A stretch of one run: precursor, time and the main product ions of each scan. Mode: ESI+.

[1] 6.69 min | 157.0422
120.0765 Th, 100 | 157.0423 Th, 81 | 119.0688 Th, 47 | 92.0576 Th, 8 |
56.9651 Th, 5 | 91.0541 Th, 3

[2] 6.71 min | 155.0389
120.0766 Th, 100 | 119.0688 Th, 43 | 72.9372 Th, 12 | 113.9641 Th, 9 |
92.0578 Th, 8 | 90.9479 Th, 2

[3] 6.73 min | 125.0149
102.0221 Th, 100 | 125.0153 Th, 53 | 120.0326 Th, 50 | 79.0062 Th, 18 |
60.9956 Th, 11 | 84.0112 Th, 9 | 81.0151 Th, 8 | 60.9577 Th, 8 |
89.1048 Th, 7 | 79.9921 Th, 7

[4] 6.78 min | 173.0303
150.0144 Th, 100 | 122.0195 Th, 78 | 99.0035 Th, 30 | 132.0037 Th, 20 |
97.0079 Th, 7 | 104.0087 Th, 5 | 80.9930 Th, 5 | 126.9983 Th, 3 |
78.9973 Th, 3 | 149.9809 Th, 2

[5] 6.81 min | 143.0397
79.0181 Th, 100 | 120.0239 Th, 73 | 88.0233 Th, 42 | 97.0078 Th, 38 |
56.9652 Th, 36 | 70.0127 Th, 29 | 114.1154 Th, 10 | 78.9971 Th, 10 |
60.9580 Th, 5 | 61.0077 Th, 5

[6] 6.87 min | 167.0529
84.9599 Th, 100 | 56.9652 Th, 15 | 102.9704 Th, 12 | 144.0371 Th, 10 |
135.0312 Th, 4 | 92.9859 Th, 4 | 125.9865 Th, 3 | 111.0555 Th, 3 |
143.9970 Th, 3 | 120.9809 Th, 2

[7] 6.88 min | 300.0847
277.0688 Th, 100 | 300.0850 Th, 27 | 257.0620 Th, 10 | 202.0374 Th, 9 |
220.0472 Th, 7

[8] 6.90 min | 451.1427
451.1436 Th, 100 | 257.0628 Th, 70 | 275.0729 Th, 19 | 200.0414 Th, 9 |
122.0715 Th, 4 | 239.0527 Th, 3 | 315.2717 Th, 2 | 186.0614 Th, 2 |
112.8730 Th, 2 | 255.8274 Th, 2

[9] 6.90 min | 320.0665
84.9599 Th, 100 | 297.0508 Th, 74 | 315.0614 Th, 20 | 279.0415 Th, 15 |
56.9652 Th, 12 | 102.9706 Th, 10 | 311.1007 Th, 3

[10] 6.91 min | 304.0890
281.0734 Th, 100 | 271.0890 Th, 35 | 299.0839 Th, 32 | 253.0787 Th, 31 |
263.0626 Th, 13 | 195.0880 Th, 6 | 281.0424 Th, 3 | 235.0684 Th, 3

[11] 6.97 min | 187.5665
56.9652 Th, 100 | 144.0371 Th, 80 | 135.0318 Th, 60 | 111.0556 Th, 58 |
92.9862 Th, 28 | 74.9755 Th, 22

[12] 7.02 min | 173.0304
150.0143 Th, 100 | 122.0194 Th, 68 | 99.0037 Th, 25 | 132.0037 Th, 23 |
104.0086 Th, 7 | 80.9928 Th, 6 | 108.9884 Th, 4 | 101.8968 Th, 4

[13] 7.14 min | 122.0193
122.0194 Th, 100 | 97.0078 Th, 37 | 79.0180 Th, 35 | 56.9652 Th, 22 |
88.0233 Th, 14 | 99.0034 Th, 12 | 70.0127 Th, 10 | 78.9971 Th, 8 |
104.0087 Th, 4 | 80.9929 Th, 1

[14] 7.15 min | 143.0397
79.0180 Th, 100 | 120.0238 Th, 66 | 88.0233 Th, 39 | 56.9652 Th, 32 |
97.0078 Th, 31 | 70.0127 Th, 24 | 78.9972 Th, 9 | 114.1154 Th, 9 |
102.0132 Th, 5 | 61.0074 Th, 5

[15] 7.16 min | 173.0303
150.0144 Th, 100 | 122.0195 Th, 77 | 99.0035 Th, 30 | 132.0036 Th, 18 |
97.0079 Th, 8 | 104.0089 Th, 5 | 80.9928 Th, 5 | 149.9793 Th, 3 |
148.9775 Th, 3 | 173.0314 Th, 3

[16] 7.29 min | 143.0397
79.0181 Th, 100 | 120.0239 Th, 79 | 88.0234 Th, 48 | 56.9653 Th, 39 |
97.0079 Th, 37 | 70.0127 Th, 29 | 114.1154 Th, 11 | 78.9972 Th, 9 |
102.0218 Th, 6 | 61.0075 Th, 5

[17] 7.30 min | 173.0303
150.0145 Th, 100 | 122.0195 Th, 74 | 99.0035 Th, 30 | 132.0038 Th, 21 |
97.0076 Th, 7 | 104.0088 Th, 5 | 80.9930 Th, 4 | 78.9972 Th, 3 |
126.9983 Th, 3 | 173.0306 Th, 3

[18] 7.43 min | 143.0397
79.0180 Th, 100 | 120.0238 Th, 57 | 88.0233 Th, 43 | 56.9652 Th, 34 |
70.0128 Th, 30 | 97.0077 Th, 24 | 78.9971 Th, 10 | 114.1151 Th, 9 |
102.0129 Th, 4 | 60.9867 Th, 4

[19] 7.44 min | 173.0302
150.0143 Th, 100 | 122.0194 Th, 74 | 99.0034 Th, 28 | 132.0036 Th, 18 |
97.0077 Th, 7 | 104.0088 Th, 5 | 80.9930 Th, 5 | 149.9789 Th, 3 |
173.0307 Th, 3 | 126.9982 Th, 3

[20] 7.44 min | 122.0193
122.0194 Th, 100 | 97.0078 Th, 26 | 56.9652 Th, 24 | 79.0180 Th, 24 |
88.0231 Th, 14 | 78.9973 Th, 12 | 70.0127 Th, 12 | 99.0034 Th, 6 |
60.9869 Th, 5 | 115.8480 Th, 3

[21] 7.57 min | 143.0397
79.0180 Th, 100 | 120.0238 Th, 71 | 88.0233 Th, 43 | 97.0078 Th, 37 |
56.9652 Th, 36 | 70.0128 Th, 27 | 114.1153 Th, 10 | 78.9973 Th, 8 |
60.9579 Th, 5 | 102.0131 Th, 4

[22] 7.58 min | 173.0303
150.0144 Th, 100 | 122.0194 Th, 76 | 99.0034 Th, 31 | 132.0037 Th, 17 |
97.0077 Th, 8 | 104.0087 Th, 7 | 80.9929 Th, 4 | 149.9785 Th, 3 |
149.9402 Th, 3

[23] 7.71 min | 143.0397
79.0180 Th, 100 | 120.0238 Th, 65 | 88.0234 Th, 39 | 97.0078 Th, 36 |
56.9652 Th, 35 | 70.0127 Th, 22 | 114.1154 Th, 9 | 78.9972 Th, 9 |
61.0074 Th, 6 | 102.0132 Th, 6

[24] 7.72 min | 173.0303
150.0144 Th, 100 | 122.0195 Th, 78 | 99.0034 Th, 29 | 132.0038 Th, 19 |
97.0078 Th, 7 | 80.9926 Th, 6 | 104.0089 Th, 5 | 148.9771 Th, 3 |
149.9809 Th, 2

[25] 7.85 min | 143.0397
79.0181 Th, 100 | 120.0239 Th, 72 | 88.0234 Th, 40 | 97.0078 Th, 35 |
56.9652 Th, 35 | 70.0127 Th, 23 | 114.1154 Th, 10 | 78.9971 Th, 8 |
102.0129 Th, 6 | 102.0219 Th, 4

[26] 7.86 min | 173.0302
150.0144 Th, 100 | 122.0195 Th, 68 | 99.0035 Th, 26 | 132.0038 Th, 19 |
97.0077 Th, 8 | 104.0087 Th, 5 | 80.9929 Th, 4 | 173.0305 Th, 3

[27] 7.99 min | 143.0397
79.0180 Th, 100 | 120.0238 Th, 65 | 88.0233 Th, 46 | 56.9652 Th, 35 |
97.0079 Th, 31 | 70.0127 Th, 27 | 114.1153 Th, 11 | 78.9971 Th, 8 |
61.0076 Th, 6 | 102.0133 Th, 6

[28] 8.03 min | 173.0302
150.0143 Th, 100 | 122.0194 Th, 77 | 132.0037 Th, 26 | 99.0034 Th, 25 |
104.0089 Th, 8 | 80.9927 Th, 5 | 62.9829 Th, 4

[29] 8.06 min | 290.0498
139.0392 Th, 100 | 244.9976 Th, 35 | 140.0424 Th, 34 | 263.0081 Th, 30 |
56.9651 Th, 16 | 153.0183 Th, 13 | 268.0125 Th, 11 | 163.0388 Th, 6 |
151.0391 Th, 4 | 201.0068 Th, 4

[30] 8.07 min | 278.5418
139.0392 Th, 100 | 244.9968 Th, 66 | 263.0083 Th, 57 | 56.9654 Th, 40 |
153.0185 Th, 34 | 182.9971 Th, 10 | 163.0392 Th, 9 | 201.0071 Th, 7 |
226.9875 Th, 6 | 268.0142 Th, 6

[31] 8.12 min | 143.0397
79.0180 Th, 100 | 120.0238 Th, 63 | 88.0233 Th, 36 | 97.0078 Th, 35 |
56.9652 Th, 32 | 70.0127 Th, 25 | 78.9972 Th, 9 | 114.1153 Th, 8 |
60.9581 Th, 5 | 102.0219 Th, 5

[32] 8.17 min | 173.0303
150.0145 Th, 100 | 122.0195 Th, 73 | 99.0035 Th, 29 | 132.0038 Th, 18 |
97.0079 Th, 8 | 104.0088 Th, 6 | 80.9930 Th, 4 | 126.9981 Th, 4 |
173.0304 Th, 3

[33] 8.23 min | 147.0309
124.0151 Th, 100 | 119.0494 Th, 21 | 91.0544 Th, 17 | 142.0254 Th, 7 |
78.9972 Th, 5 | 60.9868 Th, 4 | 97.0079 Th, 4 | 99.0033 Th, 3 |
147.0314 Th, 3 | 106.0044 Th, 3

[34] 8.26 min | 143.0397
79.0180 Th, 100 | 120.0238 Th, 59 | 88.0234 Th, 43 | 56.9652 Th, 33 |
70.0127 Th, 33 | 97.0076 Th, 18 | 78.9972 Th, 11 | 114.1154 Th, 10 |
60.9868 Th, 7 | 102.0133 Th, 4

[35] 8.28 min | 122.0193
122.0195 Th, 100 | 79.0180 Th, 47 | 56.9652 Th, 23 | 97.0076 Th, 19 |
88.0233 Th, 14 | 78.9970 Th, 13 | 99.0035 Th, 6 | 60.9868 Th, 4 |
70.0126 Th, 4 | 104.0086 Th, 4

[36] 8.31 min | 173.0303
150.0144 Th, 100 | 122.0195 Th, 79 | 99.0035 Th, 28 | 132.0037 Th, 19 |
97.0077 Th, 7 | 80.9930 Th, 4 | 104.0089 Th, 4 | 78.9972 Th, 3 |
173.0304 Th, 3 | 149.9798 Th, 3

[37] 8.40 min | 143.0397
79.0181 Th, 100 | 120.0239 Th, 73 | 88.0234 Th, 45 | 97.0078 Th, 42 |
56.9652 Th, 38 | 70.0127 Th, 30 | 114.1153 Th, 10 | 78.9972 Th, 10 |
60.9580 Th, 7 | 102.0220 Th, 4

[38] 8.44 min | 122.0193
122.0194 Th, 100 | 79.0180 Th, 42 | 97.0078 Th, 37 | 56.9652 Th, 26 |
88.0233 Th, 17 | 99.0035 Th, 13 | 70.0128 Th, 10 | 78.9971 Th, 6 |
104.0087 Th, 4 | 80.9931 Th, 3

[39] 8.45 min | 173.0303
150.0144 Th, 100 | 122.0195 Th, 72 | 99.0035 Th, 30 | 132.0037 Th, 20 |
97.0079 Th, 6 | 104.0088 Th, 6 | 149.9790 Th, 3 | 173.0303 Th, 3 |
80.9928 Th, 3

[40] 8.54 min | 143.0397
79.0180 Th, 100 | 120.0238 Th, 64 | 88.0233 Th, 49 | 97.0078 Th, 36 |
56.9652 Th, 35 | 70.0127 Th, 27 | 114.1155 Th, 9 | 78.9972 Th, 8 |
61.0074 Th, 5 | 102.0130 Th, 5

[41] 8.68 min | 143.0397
79.0180 Th, 100 | 120.0238 Th, 60 | 88.0233 Th, 41 | 56.9652 Th, 32 |
97.0078 Th, 30 | 70.0127 Th, 24 | 114.1153 Th, 7 | 78.9972 Th, 6 |
61.0076 Th, 5 | 60.9580 Th, 5

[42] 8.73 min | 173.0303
150.0143 Th, 100 | 122.0194 Th, 78 | 99.0034 Th, 31 | 132.0037 Th, 20 |
97.0078 Th, 10 | 80.9926 Th, 5 | 104.0089 Th, 5 | 126.9983 Th, 4 |
78.9972 Th, 3

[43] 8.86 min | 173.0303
150.0144 Th, 100 | 122.0195 Th, 69 | 99.0034 Th, 32 | 132.0037 Th, 18 |
97.0078 Th, 9 | 104.0085 Th, 6 | 80.9929 Th, 4 | 149.9799 Th, 3 |
148.9769 Th, 3 | 125.9613 Th, 3

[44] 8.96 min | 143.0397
79.0181 Th, 100 | 120.0239 Th, 62 | 88.0234 Th, 43 | 97.0078 Th, 31 |
56.9652 Th, 30 | 70.0128 Th, 26 | 78.9972 Th, 9 | 114.1154 Th, 8 |
102.0130 Th, 5 | 60.9581 Th, 4

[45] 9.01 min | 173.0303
150.0144 Th, 100 | 122.0195 Th, 76 | 99.0034 Th, 30 | 132.0037 Th, 20 |
97.0077 Th, 7 | 104.0085 Th, 7 | 80.9929 Th, 5 | 149.9802 Th, 3

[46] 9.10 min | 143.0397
79.0181 Th, 100 | 120.0239 Th, 60 | 88.0234 Th, 47 | 56.9652 Th, 32 |
97.0078 Th, 31 | 70.0128 Th, 28 | 78.9972 Th, 9 | 114.1152 Th, 8 |
60.9580 Th, 4 | 102.0132 Th, 4

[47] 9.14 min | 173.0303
150.0144 Th, 100 | 122.0194 Th, 76 | 99.0035 Th, 28 | 132.0038 Th, 20 |
97.0078 Th, 7 | 104.0087 Th, 5 | 149.9787 Th, 4 | 80.9930 Th, 4 |
173.0305 Th, 3 | 78.9972 Th, 3

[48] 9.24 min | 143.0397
79.0181 Th, 100 | 120.0238 Th, 60 | 88.0233 Th, 42 | 97.0078 Th, 34 |
56.9652 Th, 34 | 70.0128 Th, 30 | 78.9972 Th, 9 | 114.1154 Th, 9 |
61.0074 Th, 5 | 60.9580 Th, 4

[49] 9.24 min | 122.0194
122.0195 Th, 100 | 79.0179 Th, 31 | 97.0079 Th, 28 | 56.9653 Th, 24 |
88.0234 Th, 14 | 78.9972 Th, 13 | 60.9869 Th, 6 | 99.0030 Th, 5 |
70.0130 Th, 4 | 109.9233 Th, 3

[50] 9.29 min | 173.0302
150.0145 Th, 100 | 122.0195 Th, 79 | 99.0035 Th, 32 | 132.0038 Th, 21 |
97.0079 Th, 7 | 80.9927 Th, 6 | 104.0088 Th, 5 | 126.9983 Th, 4 |
78.9972 Th, 3 | 125.9614 Th, 3

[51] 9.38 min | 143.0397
79.0181 Th, 100 | 120.0238 Th, 65 | 88.0233 Th, 44 | 56.9652 Th, 30 |
97.0078 Th, 29 | 70.0127 Th, 26 | 78.9972 Th, 8 | 114.1153 Th, 7 |
61.0073 Th, 6 | 102.0134 Th, 5

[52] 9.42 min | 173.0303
150.0145 Th, 100 | 122.0195 Th, 81 | 99.0035 Th, 32 | 132.0036 Th, 20 |
97.0079 Th, 8 | 80.9929 Th, 4 | 104.0089 Th, 4 | 173.0301 Th, 3

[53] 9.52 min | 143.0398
79.0181 Th, 100 | 120.0237 Th, 88 | 56.9652 Th, 54 | 88.0233 Th, 29 |
70.0128 Th, 25 | 97.0077 Th, 20 | 78.9972 Th, 20 | 114.1154 Th, 15 |
60.9869 Th, 6 | 60.9583 Th, 5

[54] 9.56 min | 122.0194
122.0195 Th, 100 | 97.0079 Th, 40 | 79.0181 Th, 40 | 56.9653 Th, 30 |
88.0234 Th, 22 | 99.0034 Th, 14 | 70.0127 Th, 9 | 78.9972 Th, 9 |
104.0088 Th, 3 | 60.9869 Th, 2

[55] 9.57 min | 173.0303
150.0144 Th, 100 | 122.0195 Th, 76 | 99.0035 Th, 31 | 132.0037 Th, 18 |
97.0078 Th, 8 | 80.9930 Th, 5 | 104.0089 Th, 5 | 149.9792 Th, 4 |
78.9972 Th, 3 | 173.0298 Th, 2

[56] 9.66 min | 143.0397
79.0181 Th, 100 | 120.0238 Th, 56 | 88.0233 Th, 36 | 56.9652 Th, 33 |
97.0078 Th, 27 | 70.0128 Th, 23 | 78.9972 Th, 7 | 114.1153 Th, 6 |
61.0075 Th, 5 | 60.9581 Th, 4

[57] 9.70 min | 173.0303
150.0144 Th, 100 | 122.0195 Th, 75 | 99.0035 Th, 28 | 132.0037 Th, 17 |
97.0078 Th, 8 | 104.0086 Th, 6 | 80.9927 Th, 5 | 78.9972 Th, 3 |
173.0304 Th, 3 | 126.9984 Th, 3

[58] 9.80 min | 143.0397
79.0181 Th, 100 | 120.0239 Th, 65 | 88.0234 Th, 42 | 97.0079 Th, 33 |
56.9652 Th, 32 | 70.0128 Th, 26 | 78.9971 Th, 9 | 114.1154 Th, 8 |
102.0221 Th, 5 | 60.9580 Th, 4

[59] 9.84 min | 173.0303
150.0144 Th, 100 | 122.0195 Th, 73 | 99.0035 Th, 29 | 132.0037 Th, 21 |
97.0078 Th, 7 | 104.0085 Th, 5 | 80.9929 Th, 4 | 173.0313 Th, 2

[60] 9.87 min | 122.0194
122.0195 Th, 100 | 97.0079 Th, 34 | 79.0181 Th, 32 | 56.9653 Th, 25 |
88.0234 Th, 18 | 99.0035 Th, 14 | 70.0127 Th, 8 | 78.9972 Th, 7 |
104.0087 Th, 3 | 80.9930 Th, 2

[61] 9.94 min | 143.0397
79.0181 Th, 100 | 120.0239 Th, 54 | 88.0234 Th, 39 | 56.9652 Th, 32 |
97.0078 Th, 28 | 70.0127 Th, 25 | 78.9973 Th, 7 | 114.1153 Th, 7 |
61.0075 Th, 6 | 102.0220 Th, 4

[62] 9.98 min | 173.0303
150.0144 Th, 100 | 122.0195 Th, 78 | 99.0035 Th, 33 | 132.0038 Th, 19 |
97.0079 Th, 8 | 104.0088 Th, 5 | 126.9987 Th, 3 | 173.0308 Th, 3 |
149.9799 Th, 3

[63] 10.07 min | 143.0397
79.0181 Th, 100 | 120.0238 Th, 59 | 88.0233 Th, 38 | 56.9652 Th, 31 |
97.0078 Th, 30 | 70.0128 Th, 24 | 78.9971 Th, 9 | 114.1154 Th, 7 |
102.0132 Th, 5 | 102.0223 Th, 4

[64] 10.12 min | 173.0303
150.0145 Th, 100 | 122.0195 Th, 77 | 99.0034 Th, 28 | 132.0037 Th, 22 |
97.0080 Th, 7 | 104.0087 Th, 6 | 80.9928 Th, 5 | 78.9972 Th, 3 |
149.9791 Th, 3 | 148.9772 Th, 3

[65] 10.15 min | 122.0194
122.0195 Th, 100 | 79.0181 Th, 40 | 97.0078 Th, 32 | 56.9653 Th, 27 |
88.0233 Th, 18 | 99.0035 Th, 11 | 70.0128 Th, 10 | 78.9972 Th, 7 |
80.9931 Th, 3 | 60.9867 Th, 2

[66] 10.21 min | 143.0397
79.0181 Th, 100 | 120.0239 Th, 57 | 88.0233 Th, 34 | 56.9652 Th, 32 |
97.0078 Th, 30 | 70.0127 Th, 23 | 114.1156 Th, 8 | 78.9973 Th, 7 |
102.0131 Th, 4 | 102.0220 Th, 4

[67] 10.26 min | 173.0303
150.0145 Th, 100 | 122.0195 Th, 80 | 99.0035 Th, 33 | 132.0038 Th, 21 |
97.0079 Th, 11 | 104.0087 Th, 7 | 80.9929 Th, 5 | 126.9981 Th, 3 |
173.0300 Th, 3

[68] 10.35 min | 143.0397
79.0181 Th, 100 | 120.0239 Th, 62 | 88.0234 Th, 36 | 97.0079 Th, 34 |
56.9653 Th, 34 | 70.0128 Th, 28 | 114.1155 Th, 8 | 78.9972 Th, 7 |
60.9581 Th, 5 | 102.0129 Th, 4

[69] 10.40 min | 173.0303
150.0144 Th, 100 | 122.0194 Th, 76 | 99.0034 Th, 30 | 132.0036 Th, 21 |
97.0080 Th, 7 | 80.9928 Th, 5 | 104.0088 Th, 4 | 173.0303 Th, 4 |
149.9788 Th, 3 | 126.9985 Th, 3

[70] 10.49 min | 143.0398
79.0181 Th, 100 | 120.0239 Th, 58 | 88.0234 Th, 43 | 56.9652 Th, 37 |
97.0079 Th, 33 | 70.0128 Th, 28 | 114.1156 Th, 8 | 78.9974 Th, 7 |
60.9581 Th, 5 | 102.0133 Th, 4

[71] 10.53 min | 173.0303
150.0144 Th, 100 | 122.0195 Th, 74 | 99.0035 Th, 28 | 132.0037 Th, 19 |
104.0083 Th, 6 | 97.0078 Th, 5 | 80.9927 Th, 5 | 78.9971 Th, 3 |
126.9983 Th, 3 | 149.9800 Th, 3

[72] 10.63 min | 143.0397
79.0180 Th, 100 | 120.0238 Th, 67 | 88.0233 Th, 43 | 56.9652 Th, 35 |
97.0078 Th, 34 | 70.0128 Th, 31 | 78.9972 Th, 9 | 114.1152 Th, 9 |
102.0129 Th, 5 | 61.0076 Th, 5

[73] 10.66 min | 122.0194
122.0194 Th, 100 | 79.0181 Th, 45 | 97.0078 Th, 35 | 56.9652 Th, 29 |
88.0233 Th, 19 | 99.0034 Th, 13 | 70.0128 Th, 10 | 78.9972 Th, 8 |
80.9930 Th, 4 | 104.0089 Th, 4

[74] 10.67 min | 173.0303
150.0144 Th, 100 | 122.0195 Th, 76 | 99.0035 Th, 28 | 132.0038 Th, 19 |
97.0079 Th, 7 | 104.0089 Th, 6 | 80.9929 Th, 4 | 173.0307 Th, 3

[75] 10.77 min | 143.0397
79.0180 Th, 100 | 120.0238 Th, 61 | 88.0233 Th, 41 | 56.9652 Th, 31 |
70.0127 Th, 29 | 97.0078 Th, 29 | 114.1153 Th, 8 | 78.9972 Th, 8 |
61.0073 Th, 4 | 102.0218 Th, 4

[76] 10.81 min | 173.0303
150.0144 Th, 100 | 122.0195 Th, 73 | 99.0034 Th, 28 | 132.0038 Th, 25 |
104.0084 Th, 6 | 97.0078 Th, 5 | 80.9929 Th, 3 | 126.9983 Th, 3 |
149.9786 Th, 3 | 173.0301 Th, 3

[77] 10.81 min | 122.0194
122.0194 Th, 100 | 79.0181 Th, 36 | 56.9652 Th, 33 | 97.0079 Th, 22 |
88.0233 Th, 17 | 99.0035 Th, 12 | 78.9972 Th, 12 | 70.0128 Th, 6 |
60.9869 Th, 4

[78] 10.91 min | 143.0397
79.0181 Th, 100 | 120.0239 Th, 49 | 88.0234 Th, 36 | 56.9652 Th, 29 |
97.0078 Th, 29 | 70.0128 Th, 27 | 78.9973 Th, 7 | 114.1156 Th, 7 |
102.0132 Th, 4 | 60.9580 Th, 4

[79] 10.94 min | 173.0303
150.0145 Th, 100 | 122.0194 Th, 76 | 99.0035 Th, 30 | 132.0038 Th, 19 |
97.0078 Th, 8 | 104.0086 Th, 5 | 80.9930 Th, 4 | 126.9983 Th, 4 |
173.0306 Th, 3

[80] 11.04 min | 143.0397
79.0181 Th, 100 | 120.0238 Th, 69 | 88.0234 Th, 47 | 56.9652 Th, 35 |
97.0078 Th, 33 | 70.0128 Th, 28 | 78.9973 Th, 9 | 114.1152 Th, 9 |
61.0075 Th, 7 | 102.0220 Th, 5

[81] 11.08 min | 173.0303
150.0145 Th, 100 | 122.0195 Th, 84 | 99.0035 Th, 36 | 132.0038 Th, 21 |
97.0079 Th, 8 | 104.0088 Th, 5 | 80.9930 Th, 5 | 78.9973 Th, 4 |
173.0305 Th, 3 | 126.9986 Th, 3

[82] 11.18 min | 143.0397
79.0181 Th, 100 | 120.0238 Th, 57 | 88.0234 Th, 44 | 56.9653 Th, 35 |
97.0079 Th, 28 | 70.0128 Th, 28 | 114.1155 Th, 9 | 78.9971 Th, 7 |
61.0075 Th, 7 | 102.0129 Th, 5

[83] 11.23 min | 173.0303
150.0144 Th, 100 | 122.0194 Th, 68 | 99.0034 Th, 32 | 132.0036 Th, 19 |
97.0079 Th, 8 | 104.0089 Th, 5 | 80.9930 Th, 4 | 149.9788 Th, 3

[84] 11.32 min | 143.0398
79.0181 Th, 100 | 120.0239 Th, 59 | 88.0234 Th, 45 | 56.9653 Th, 35 |
97.0079 Th, 31 | 70.0127 Th, 28 | 114.1154 Th, 9 | 78.9973 Th, 8 |
60.9580 Th, 6 | 61.0075 Th, 5

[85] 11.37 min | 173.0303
150.0144 Th, 100 | 122.0195 Th, 78 | 99.0035 Th, 29 | 132.0038 Th, 20 |
97.0077 Th, 8 | 104.0088 Th, 4 | 149.9794 Th, 4 | 80.9929 Th, 3 |
126.9983 Th, 3 | 173.0299 Th, 2

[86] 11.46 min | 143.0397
79.0181 Th, 100 | 120.0238 Th, 60 | 88.0234 Th, 48 | 56.9652 Th, 36 |
97.0078 Th, 30 | 70.0128 Th, 29 | 114.1154 Th, 7 | 78.9973 Th, 6 |
61.0074 Th, 6 | 102.0133 Th, 5

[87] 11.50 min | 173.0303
150.0144 Th, 100 | 122.0195 Th, 79 | 99.0035 Th, 32 | 132.0038 Th, 19 |
97.0079 Th, 9 | 104.0089 Th, 5 | 80.9930 Th, 4 | 78.9971 Th, 3 |
126.9986 Th, 3

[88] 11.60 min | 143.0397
79.0181 Th, 100 | 120.0238 Th, 46 | 88.0234 Th, 41 | 56.9653 Th, 30 |
97.0079 Th, 26 | 70.0128 Th, 23 | 114.1154 Th, 7 | 78.9973 Th, 7 |
61.0075 Th, 4 | 102.0133 Th, 4

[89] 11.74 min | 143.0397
79.0180 Th, 100 | 120.0238 Th, 51 | 88.0233 Th, 42 | 56.9652 Th, 35 |
70.0127 Th, 33 | 97.0078 Th, 27 | 61.0074 Th, 7 | 114.1155 Th, 6 |
78.9972 Th, 6 | 60.9580 Th, 4

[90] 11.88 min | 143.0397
79.0181 Th, 100 | 120.0239 Th, 44 | 88.0234 Th, 42 | 56.9653 Th, 34 |
70.0128 Th, 26 | 97.0079 Th, 24 | 114.1154 Th, 6 | 78.9972 Th, 5 |
61.0073 Th, 4 | 60.9581 Th, 4

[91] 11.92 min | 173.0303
150.0145 Th, 100 | 122.0195 Th, 81 | 99.0035 Th, 33 | 132.0038 Th, 21 |
97.0078 Th, 9 | 104.0087 Th, 6 | 80.9930 Th, 4 | 126.9985 Th, 3 |
78.9972 Th, 3 | 149.9797 Th, 3

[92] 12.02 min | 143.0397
79.0181 Th, 100 | 88.0234 Th, 43 | 120.0239 Th, 41 | 56.9653 Th, 34 |
70.0128 Th, 28 | 97.0078 Th, 21 | 114.1154 Th, 6 | 78.9972 Th, 6 |
61.0074 Th, 5 | 60.9581 Th, 3

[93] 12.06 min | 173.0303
150.0144 Th, 100 | 122.0195 Th, 78 | 99.0035 Th, 28 | 132.0038 Th, 22 |
97.0079 Th, 7 | 104.0085 Th, 5 | 173.0303 Th, 4 | 80.9930 Th, 3 |
126.9979 Th, 3

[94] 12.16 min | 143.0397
79.0180 Th, 100 | 88.0233 Th, 44 | 120.0238 Th, 39 | 56.9652 Th, 37 |
70.0128 Th, 25 | 97.0078 Th, 20 | 78.9971 Th, 6 | 114.1154 Th, 5 |
61.0076 Th, 4 | 60.9580 Th, 3

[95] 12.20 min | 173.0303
150.0144 Th, 100 | 122.0195 Th, 83 | 99.0035 Th, 36 | 132.0038 Th, 21 |
97.0077 Th, 8 | 104.0085 Th, 5 | 80.9928 Th, 5 | 173.0307 Th, 3 |
126.9983 Th, 3

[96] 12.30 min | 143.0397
79.0180 Th, 100 | 88.0233 Th, 43 | 120.0238 Th, 41 | 56.9652 Th, 37 |
70.0126 Th, 26 | 97.0079 Th, 12 | 78.9972 Th, 9 | 102.0132 Th, 4 |
60.9868 Th, 4 | 60.9580 Th, 3

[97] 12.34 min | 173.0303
150.0144 Th, 100 | 122.0194 Th, 80 | 99.0034 Th, 35 | 132.0038 Th, 21 |
104.0084 Th, 6 | 97.0079 Th, 6 | 173.0303 Th, 3

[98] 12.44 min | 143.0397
79.0181 Th, 100 | 88.0233 Th, 39 | 56.9652 Th, 35 | 120.0239 Th, 32 |
70.0128 Th, 29 | 97.0078 Th, 16 | 61.0075 Th, 5 | 114.1155 Th, 5 |
78.9973 Th, 4 | 60.9581 Th, 3

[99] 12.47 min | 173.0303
150.0144 Th, 100 | 122.0195 Th, 87 | 99.0035 Th, 32 | 132.0038 Th, 18 |
97.0079 Th, 7 | 104.0088 Th, 5 | 80.9929 Th, 4 | 173.0301 Th, 3 |
126.9983 Th, 3

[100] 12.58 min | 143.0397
79.0181 Th, 100 | 88.0234 Th, 39 | 56.9652 Th, 34 | 120.0238 Th, 30 |
70.0128 Th, 29 | 97.0078 Th, 16 | 114.1154 Th, 4 | 61.0075 Th, 4 |
78.9971 Th, 4 | 60.9581 Th, 3

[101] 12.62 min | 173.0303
150.0145 Th, 100 | 122.0195 Th, 75 | 99.0035 Th, 29 | 132.0038 Th, 20 |
97.0079 Th, 8 | 104.0089 Th, 6 | 80.9928 Th, 5 | 148.9771 Th, 3 |
78.9972 Th, 3

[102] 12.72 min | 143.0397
79.0180 Th, 100 | 88.0233 Th, 37 | 56.9652 Th, 34 | 120.0238 Th, 31 |
70.0128 Th, 29 | 97.0079 Th, 15 | 61.0074 Th, 4 | 78.9971 Th, 3 |
60.9581 Th, 3 | 114.1155 Th, 3

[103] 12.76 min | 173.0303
150.0144 Th, 100 | 122.0195 Th, 75 | 99.0035 Th, 29 | 132.0038 Th, 19 |
97.0079 Th, 7 | 104.0085 Th, 5 | 80.9930 Th, 4 | 173.0302 Th, 3 |
149.9789 Th, 3 | 78.9974 Th, 2

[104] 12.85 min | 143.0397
79.0181 Th, 100 | 88.0234 Th, 38 | 56.9652 Th, 32 | 70.0128 Th, 28 |
120.0238 Th, 27 | 97.0078 Th, 12 | 61.0074 Th, 6 | 78.9974 Th, 4 |
114.1155 Th, 3 | 60.9582 Th, 2

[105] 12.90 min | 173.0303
150.0144 Th, 100 | 122.0195 Th, 76 | 99.0035 Th, 31 | 132.0038 Th, 18 |
97.0078 Th, 9 | 104.0087 Th, 5 | 173.0303 Th, 4 | 80.9930 Th, 3 |
78.9972 Th, 3 | 126.9982 Th, 2

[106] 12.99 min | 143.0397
79.0181 Th, 100 | 88.0234 Th, 39 | 56.9652 Th, 30 | 70.0128 Th, 27 |
120.0238 Th, 25 | 97.0078 Th, 13 | 61.0076 Th, 5 | 78.9973 Th, 4 |
60.9580 Th, 3 | 114.1153 Th, 3

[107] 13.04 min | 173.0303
150.0144 Th, 100 | 122.0195 Th, 79 | 99.0035 Th, 28 | 132.0038 Th, 23 |
97.0077 Th, 7 | 104.0087 Th, 6 | 80.9928 Th, 5 | 126.9985 Th, 3 |
173.0305 Th, 3 | 148.9771 Th, 2

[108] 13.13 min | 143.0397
79.0180 Th, 100 | 88.0234 Th, 48 | 56.9652 Th, 37 | 70.0128 Th, 36 |
120.0240 Th, 27 | 97.0078 Th, 13 | 78.9973 Th, 8 | 60.9580 Th, 4 |
61.0076 Th, 3 | 60.9868 Th, 2

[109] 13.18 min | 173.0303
150.0145 Th, 100 | 122.0195 Th, 76 | 99.0035 Th, 30 | 132.0038 Th, 18 |
97.0077 Th, 7 | 104.0087 Th, 6 | 173.0306 Th, 4 | 80.9928 Th, 4 |
78.9972 Th, 3 | 149.9801 Th, 3

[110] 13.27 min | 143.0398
79.0180 Th, 100 | 88.0233 Th, 39 | 56.9652 Th, 31 | 70.0127 Th, 25 |
120.0238 Th, 25 | 97.0078 Th, 12 | 61.0074 Th, 6 | 114.1153 Th, 3 |
78.9974 Th, 3 | 60.9581 Th, 2

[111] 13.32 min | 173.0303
150.0144 Th, 100 | 122.0195 Th, 82 | 99.0035 Th, 32 | 132.0038 Th, 22 |
97.0079 Th, 9 | 104.0087 Th, 6 | 80.9925 Th, 5 | 173.0299 Th, 5 |
126.9984 Th, 4 | 78.9972 Th, 3

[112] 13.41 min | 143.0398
79.0180 Th, 100 | 88.0233 Th, 37 | 56.9652 Th, 29 | 70.0127 Th, 27 |
120.0238 Th, 20 | 97.0078 Th, 9 | 61.0075 Th, 4 | 78.9973 Th, 3 |
114.1154 Th, 2

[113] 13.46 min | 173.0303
150.0145 Th, 100 | 122.0195 Th, 73 | 99.0035 Th, 30 | 132.0037 Th, 19 |
97.0079 Th, 7 | 104.0086 Th, 6 | 80.9927 Th, 4 | 173.0307 Th, 3 |
149.9794 Th, 3 | 126.9980 Th, 2

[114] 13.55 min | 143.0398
79.0181 Th, 100 | 88.0234 Th, 36 | 56.9653 Th, 31 | 70.0128 Th, 27 |
120.0239 Th, 20 | 97.0079 Th, 10 | 61.0074 Th, 5 | 78.9975 Th, 3 |
114.1153 Th, 2 | 60.9580 Th, 2

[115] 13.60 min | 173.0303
150.0146 Th, 100 | 122.0195 Th, 67 | 132.0037 Th, 22 | 99.0035 Th, 16 |
104.0089 Th, 12 | 80.9929 Th, 9 | 126.9984 Th, 3 | 149.9801 Th, 3

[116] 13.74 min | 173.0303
150.0145 Th, 100 | 122.0195 Th, 79 | 99.0035 Th, 33 | 132.0037 Th, 25 |
97.0078 Th, 8 | 104.0087 Th, 6 | 173.0307 Th, 4 | 80.9928 Th, 4 |
126.9984 Th, 4 | 148.9772 Th, 2

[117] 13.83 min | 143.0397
79.0181 Th, 100 | 88.0233 Th, 36 | 56.9652 Th, 30 | 70.0128 Th, 28 |
120.0238 Th, 19 | 97.0078 Th, 10 | 61.0075 Th, 4 | 78.9975 Th, 3 |
114.1153 Th, 2

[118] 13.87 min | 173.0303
150.0145 Th, 100 | 122.0195 Th, 61 | 99.0033 Th, 23 | 132.0040 Th, 21 |
104.0086 Th, 5 | 80.9928 Th, 4 | 60.9869 Th, 3 | 131.0517 Th, 3 |
78.9968 Th, 3

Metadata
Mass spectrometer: Thermo Q-Exactive Focus
Study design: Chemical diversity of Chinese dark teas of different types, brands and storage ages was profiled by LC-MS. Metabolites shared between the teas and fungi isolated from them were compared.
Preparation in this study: Tea extracts and fungal cultures analysed by LC-MS/MS on a Thermo Q-Exactive Focus; technical injections of each product.
Sample: run type: pooled QC
Project: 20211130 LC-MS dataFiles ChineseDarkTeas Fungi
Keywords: Chinese dark teas, fungi
Accession: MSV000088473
